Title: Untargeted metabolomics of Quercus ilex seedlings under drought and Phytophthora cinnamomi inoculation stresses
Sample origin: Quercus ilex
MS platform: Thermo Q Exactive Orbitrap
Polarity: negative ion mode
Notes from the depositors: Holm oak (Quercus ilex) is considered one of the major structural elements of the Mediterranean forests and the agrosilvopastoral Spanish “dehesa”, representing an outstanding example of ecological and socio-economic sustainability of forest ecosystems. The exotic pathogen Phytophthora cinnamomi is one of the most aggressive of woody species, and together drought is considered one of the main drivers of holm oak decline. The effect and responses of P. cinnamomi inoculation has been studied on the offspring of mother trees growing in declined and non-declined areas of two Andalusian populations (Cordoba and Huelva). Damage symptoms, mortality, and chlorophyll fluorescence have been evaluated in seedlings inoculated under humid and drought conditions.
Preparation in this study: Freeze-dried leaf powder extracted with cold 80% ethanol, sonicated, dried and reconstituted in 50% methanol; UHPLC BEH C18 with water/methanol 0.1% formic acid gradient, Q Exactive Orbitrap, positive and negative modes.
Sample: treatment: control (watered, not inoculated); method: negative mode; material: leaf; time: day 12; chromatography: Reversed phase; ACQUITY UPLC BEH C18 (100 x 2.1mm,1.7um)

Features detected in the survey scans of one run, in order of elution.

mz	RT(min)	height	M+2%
539.1536	6.79	1.4e6	-
491.1556	6.79	9.2e5	-
643.2391	6.79	2.0e6	9
645.2167	6.79	1.4e6	11
579.2268	6.79	1.3e6	-
461.2391	6.80	2.2e6	-
491.1746	6.80	9.8e5	-
826.5577	6.80	7.1e6	42
491.2837	6.80	3.2e6	-
92.9554	6.80	3.1e6	-
531.2057	6.80	9.2e5	-
888.5578	6.81	6.2e6	16
92.9572	6.81	5.1e6	-
461.1639	6.81	4.4e6	-
92.9556	6.81	3.4e6	-
908.5166	6.81	2.2e6	25
853.5766	6.81	1.8e6	-
93.0687	6.81	1.7e6	-
93.0668	6.81	1.4e6	-
790.5781	6.81	1.3e6	-
481.1713	6.81	9.6e5	-
487.1457	6.81	7.9e5	-
972.5612	6.81	8.6e5	-
293.0489	6.82	1.5e6	-
185.1181	6.83	3.9e6	-
922.5324	6.83	3.7e6	23
589.2482	6.83	1.5e6	-
495.1866	6.83	1.0e6	-
616.1723	6.83	9.4e5	-
549.2548	6.84	1.8e6	-
443.1920	6.84	8.1e5	-
615.1689	6.85	2.6e6	-
513.1969	6.85	1.2e6	-
489.1037	6.85	9.3e5	-
213.1131	6.85	8.4e5	-
112.9816	6.85	2.4e6	-
613.2286	6.85	1.8e6	-
581.3164	6.85	1.2e6	-
519.2075	6.85	9.7e5	-
467.3235	6.85	8.6e5	-
565.1530	6.85	8.2e5	-
543.2058	6.85	8.0e5	-
603.2443	6.86	1.4e6	9
585.2338	6.86	4.7e6	-
477.2339	6.87	3.4e6	-
631.2393	6.87	2.2e6	-
152.9779	6.87	2.0e6	-
557.2596	6.87	9.8e5	-
113.9887	6.87	8.1e6	-
551.1766	6.87	5.1e6	6
587.2501	6.87	2.2e6	-
493.2079	6.87	1.9e6	-
619.1638	6.87	1.5e6	-
489.1976	6.87	1.4e6	-
431.1920	6.88	4.1e6	-
547.2025	6.88	1.2e6	-
266.9187	6.88	8.2e5	-
489.2680	6.89	1.9e6	-
465.1761	6.89	1.1e6	-
641.2811	6.89	8.6e5	-
421.2805	6.89	2.6e6	-
174.9559	6.90	7.7e6	-
499.1820	6.90	6.0e6	4
235.9259	6.90	1.9e6	-
567.1700	6.90	1.2e6	-
503.2130	6.90	7.9e5	-
509.2233	6.90	2.6e6	-
583.2180	6.90	1.6e6	-
395.1471	6.90	1.3e6	-
669.2553	6.90	1.2e6	-
214.1447	6.90	1.1e6	-
573.2336	6.91	1.2e6	-
197.9630	6.91	8.9e5	-
645.2740	6.92	1.4e6	-
539.1763	6.92	1.3e6	47
483.2083	6.92	9.7e5	19
130.9440	6.92	7.2e6	-
521.2597	6.92	6.0e6	6
419.0982	6.92	2.9e6	-
419.1921	6.92	2.9e6	-
587.1743	6.92	2.2e6	9
647.1956	6.92	1.0e6	-
473.1815	6.93	7.8e6	6
579.2077	6.93	7.0e6	7
481.1326	6.93	1.0e6	-
513.1604	6.93	8.3e5	-
667.2388	6.93	8.0e5	-
577.2861	6.93	5.0e6	8
413.1450	6.93	3.0e6	-
625.2493	6.93	1.4e6	-
601.1530	6.93	1.1e6	-
573.1796	6.94	4.2e6	-
487.1610	6.94	2.0e6	-
583.2389	6.94	1.4e6	-
595.2389	6.94	2.5e6	-
519.2229	6.94	1.9e6	-
633.2160	6.94	1.3e6	-
515.1762	6.94	1.1e6	-
585.2540	6.95	3.6e6	5
495.1870	6.95	3.4e6	-
609.1246	6.95	2.9e6	9
565.2285	6.95	2.8e6	-
491.2133	6.95	2.1e6	-
557.1637	6.95	1.3e6	-
555.2439	6.95	8.0e5	-
503.1922	6.95	3.3e6	-
481.2077	6.96	4.2e6	-
571.2390	6.96	3.2e6	-
595.2013	6.96	2.2e6	-
529.1919	6.96	8.2e5	22
513.2310	6.96	5.3e6	3
475.1242	6.96	3.3e6	-
517.1321	6.96	1.1e6	-
617.1831	6.96	9.4e5	-
533.2393	6.97	2.7e6	-
607.2002	6.97	2.1e6	-
493.2076	6.97	2.1e6	-
615.1347	6.97	1.6e6	-
489.1036	6.97	1.6e6	-
549.1968	6.97	1.4e6	-
645.2164	6.97	1.3e6	-
535.2746	6.97	1.0e6	-
413.1813	6.97	9.1e5	-
527.2124	6.97	8.2e5	-
377.1813	6.98	9.7e6	3
271.0611	6.98	8.3e6	-
445.1689	6.98	4.0e6	-
403.1394	6.98	2.0e6	-
531.2231	6.98	1.7e6	-
112.9817	6.98	2.7e6	-
561.2542	6.98	1.0e6	-
631.2017	6.98	9.5e5	-
505.1718	6.98	9.3e5	-
463.2185	6.99	1.5e6	-
517.1712	6.99	3.0e6	-
585.1584	7.00	3.3e6	-
471.1656	7.00	3.1e6	-
551.2706	7.00	1.8e6	-
419.1921	7.00	1.1e6	-
481.2287	7.01	9.1e6	5
489.1975	7.01	1.2e6	-
455.2131	7.01	8.7e5	59
521.2598	7.02	6.6e6	5
537.2335	7.02	1.7e6	-
549.2161	7.02	3.2e6	-
535.2022	7.02	1.6e6	-
547.1815	7.02	1.3e6	-
615.1692	7.02	9.6e5	-
491.2836	7.03	4.6e6	4
499.1819	7.03	4.2e6	27
573.1795	7.03	3.8e6	-
112.9817	7.03	2.6e6	-
333.1089	7.03	9.2e5	-
939.6416	7.03	2.2e6	44
711.3954	7.03	1.6e6	14
497.1657	7.03	9.7e5	-
1001.6417	7.03	9.0e5	-
423.2962	7.04	4.0e6	-
1017.6577	7.04	2.1e6	18
567.2442	7.04	1.4e6	-
1035.6163	7.04	1.1e6	33
520.2471	7.04	8.6e5	-
593.1296	7.05	8.4e6	9
507.2078	7.05	7.2e6	-
479.1920	7.05	2.2e6	-
575.1955	7.05	2.0e6	-
461.2028	7.05	1.3e6	-
657.2761	7.05	1.0e6	-
541.1921	7.05	1.6e6	-
493.2072	7.05	1.3e6	-
130.9440	7.06	5.0e6	-
567.1714	7.06	2.9e6	9
809.3022	7.06	2.7e6	14
507.1868	7.06	1.9e6	-
569.3538	7.06	1.2e6	-
551.2137	7.06	8.6e5	-
513.1969	7.07	2.2e6	-
433.2077	7.07	1.4e6	-
523.2389	7.07	1.2e6	-
473.1815	7.07	1.1e6	-
627.1903	7.07	9.0e5	-
491.2132	7.07	4.1e6	-
567.1139	7.07	1.3e6	-
511.2392	7.07	1.1e6	-
551.2494	7.07	1.1e6	-
587.1738	7.07	9.8e5	-
529.2265	7.07	9.4e5	-
545.2213	7.07	9.0e5	-
559.2002	7.08	1.4e6	-
405.2127	7.08	9.9e5	-
183.1024	7.08	1.8e6	-
767.1436	7.09	2.2e6	13
637.2475	7.09	1.8e6	-
435.2237	7.09	1.7e6	-
477.2340	7.09	1.4e6	-
489.2680	7.09	9.8e5	-
473.2021	7.09	8.5e5	-
531.1138	7.10	1.7e6	-
487.2182	7.10	1.7e6	-
495.1504	7.10	1.5e6	-
503.2114	7.10	1.0e6	-
617.2600	7.10	2.4e6	-
463.2185	7.10	1.8e6	-
475.2183	7.10	1.3e6	-
267.1236	7.11	6.7e6	-
549.1584	7.11	3.8e6	6
595.1451	7.11	2.7e6	-
579.1484	7.11	1.2e6	-
475.1242	7.12	1.8e6	-
223.1337	7.12	9.6e5	-
617.1460	7.12	9.0e5	-
571.1795	7.12	1.0e6	-
581.2227	7.12	9.2e5	-
623.1400	7.13	6.7e6	9
519.2428	7.13	3.1e6	-
497.2015	7.13	2.4e6	-
635.1380	7.13	1.2e6	-
435.1292	7.13	8.2e5	-
509.1788	7.13	8.0e5	-
273.0767	7.13	6.5e6	-
651.1539	7.13	6.0e6	-
587.1952	7.13	5.8e6	-
497.1664	7.13	3.9e6	-
559.2182	7.13	3.3e6	7
737.1329	7.13	2.0e6	9
441.1915	7.13	1.5e6	-
605.1504	7.13	1.4e6	-
669.1128	7.13	9.4e5	-
429.1032	7.13	8.9e5	-
573.1378	7.13	8.6e5	34
387.0695	7.14	1.5e6	-
491.1923	7.14	1.5e6	-
435.0929	7.14	2.7e6	-
493.2289	7.14	1.1e6	-
545.1847	7.15	3.3e6	-
531.2232	7.15	1.8e6	-
595.2757	7.15	8.5e5	-
529.1689	7.15	8.0e5	-
665.2233	7.15	1.7e6	-
597.2548	7.15	1.6e6	-
431.1919	7.15	1.5e6	-
643.1662	7.15	1.1e6	-
517.2284	7.15	8.5e5	-
485.1662	7.15	8.1e5	-
619.2601	7.16	2.6e6	-
243.1599	7.16	8.7e5	-
465.1761	7.16	8.2e5	-
593.1297	7.17	5.3e6	-
463.2550	7.17	2.0e6	-
575.2704	7.17	1.3e6	-
567.1349	7.17	5.6e6	5
455.2132	7.17	2.0e6	-
511.2176	7.18	2.2e6	-
581.1865	7.18	1.1e6	-
429.1763	7.18	9.9e5	-
513.1966	7.18	1.2e6	-
537.1970	7.18	9.4e5	-
611.1951	7.19	4.2e6	8
195.0659	7.19	1.2e6	-
573.2183	7.19	2.9e6	-
461.2391	7.19	2.7e6	-
809.3020	7.19	2.6e6	16
236.0960	7.20	1.6e6	-
523.2388	7.20	1.4e6	-
427.1606	7.20	1.4e6	-
419.2284	7.20	3.0e6	-
487.2160	7.20	1.3e6	-
577.1170	7.21	4.3e6	6
627.2653	7.21	2.5e6	12
575.1949	7.21	2.3e6	-
531.1120	7.21	2.1e6	-
201.1131	7.21	1.2e6	-
537.2181	7.21	9.3e5	-
559.2186	7.21	8.2e5	-
533.2387	7.22	8.4e5	-
445.2076	7.22	8.4e5	-
559.2002	7.22	2.8e6	-
508.2110	7.22	1.3e6	-
609.1246	7.22	1.2e6	-
657.2372	7.23	4.0e6	9
515.1761	7.23	8.5e5	-
481.1711	7.23	8.4e6	-
569.3540	7.23	1.4e6	-
549.1582	7.23	9.6e5	-
641.2228	7.23	8.0e5	-
535.2022	7.24	2.0e6	-
503.2133	7.24	1.8e6	-
795.2863	7.24	1.3e6	-
617.2598	7.24	9.2e5	-
373.1500	7.25	4.2e6	-
601.2283	7.25	1.4e6	-
545.2227	7.25	4.1e6	-
537.1608	7.25	3.9e6	9
441.1375	7.25	2.3e6	-
477.2338	7.25	1.9e6	-
663.2654	7.25	8.2e5	-
174.9559	7.26	8.4e6	-
195.0660	7.26	1.7e6	-
613.2108	7.26	9.0e5	-
495.2451	7.26	8.8e5	-
471.1505	7.26	3.1e6	5
525.2335	7.26	2.0e6	-
629.1862	7.27	5.0e6	10
611.2703	7.27	2.5e6	-
521.2235	7.27	1.6e6	-
469.2287	7.27	1.3e6	-
533.2596	7.27	9.3e5	-
505.1717	7.27	8.8e5	-
383.1344	7.28	1.1e6	-
595.2391	7.28	3.5e6	-
441.1914	7.28	2.0e6	-
549.2338	7.28	2.0e6	-
575.2702	7.28	1.4e6	-
537.2336	7.28	1.3e6	-
617.2215	7.28	8.4e5	-
483.2004	7.29	9.0e5	-
497.1659	7.29	8.3e5	-
423.0719	7.29	2.0e6	-
545.2000	7.29	1.7e6	-
579.1743	7.29	9.8e5	-
523.2179	7.29	9.3e5	-
565.2496	7.29	9.0e5	-
593.1296	7.30	4.3e6	9
521.2022	7.30	2.0e6	-
599.2336	7.30	1.3e6	-
174.9559	7.31	8.6e6	-
567.1688	7.31	8.5e5	-
254.9262	7.32	1.1e6	-
665.2232	7.32	1.5e6	14
389.1813	7.32	1.0e6	-
685.2911	7.32	9.6e5	-
130.9440	7.33	8.4e6	-
513.2311	7.33	3.2e6	-
609.2183	7.33	2.4e6	-
423.2961	7.33	1.8e6	-
266.9188	7.33	1.2e6	-
415.1970	7.33	1.1e6	-
520.9094	7.33	2.8e6	-
553.2286	7.33	1.6e6	-
515.2126	7.34	3.2e6	-
651.1348	7.34	1.8e6	12
371.0743	7.35	4.7e6	-
257.0817	7.35	4.6e6	-
583.2006	7.35	1.1e6	-
130.9439	7.35	8.4e6	-
407.3011	7.35	1.4e6	-
623.1402	7.35	1.3e6	-
373.1500	7.35	1.1e6	-
479.2131	7.35	8.3e5	-
625.2859	7.36	8.3e6	-
663.2629	7.36	6.4e6	10
567.3378	7.36	2.8e6	-
693.2493	7.36	2.0e6	-
731.2502	7.36	1.3e6	-
635.3255	7.36	1.1e6	-
89.0243	7.37	1.5e6	-
551.2703	7.37	8.5e5	-
497.1794	7.37	7.4e6	-
593.1536	7.37	6.0e6	11
461.2023	7.37	3.8e6	-
491.2836	7.37	2.8e6	-
579.1368	7.37	2.6e6	10
481.1706	7.37	2.4e6	-
524.1980	7.37	2.0e6	-
611.2701	7.37	1.6e6	-
969.4180	7.37	1.6e6	23
573.1865	7.37	1.1e6	-
627.1662	7.38	1.8e6	-
535.2188	7.38	1.5e6	-
531.2416	7.38	9.0e5	33
463.2192	7.38	8.5e5	-
339.0927	7.38	8.4e5	-
167.1078	7.38	8.3e5	-
126.8041	7.38	8.0e5	-
505.2079	7.38	4.2e6	-
643.1825	7.38	3.0e6	-
113.9887	7.39	7.8e6	-
633.2180	7.39	1.8e6	12
559.2003	7.39	7.0e6	-
483.1869	7.39	2.9e6	-
243.1599	7.39	1.2e6	-
605.1842	7.39	8.5e5	-
537.2157	7.40	9.7e5	-
627.2971	7.40	8.1e5	-
491.1924	7.40	6.3e6	3
597.2913	7.40	4.9e6	10
629.1870	7.40	2.3e6	-
185.1181	7.40	9.6e5	-
417.2125	7.40	8.8e5	-
577.1598	7.40	8.5e5	44
469.2287	7.41	2.9e6	-
445.2070	7.41	1.8e6	-
508.2257	7.42	1.5e6	-
389.1813	7.42	1.0e6	-
621.2158	7.42	2.2e6	8
489.2341	7.42	2.1e6	-
551.2130	7.42	2.0e6	-
443.2284	7.42	1.3e6	-
599.2128	7.43	2.8e6	-
535.2754	7.43	1.5e6	-
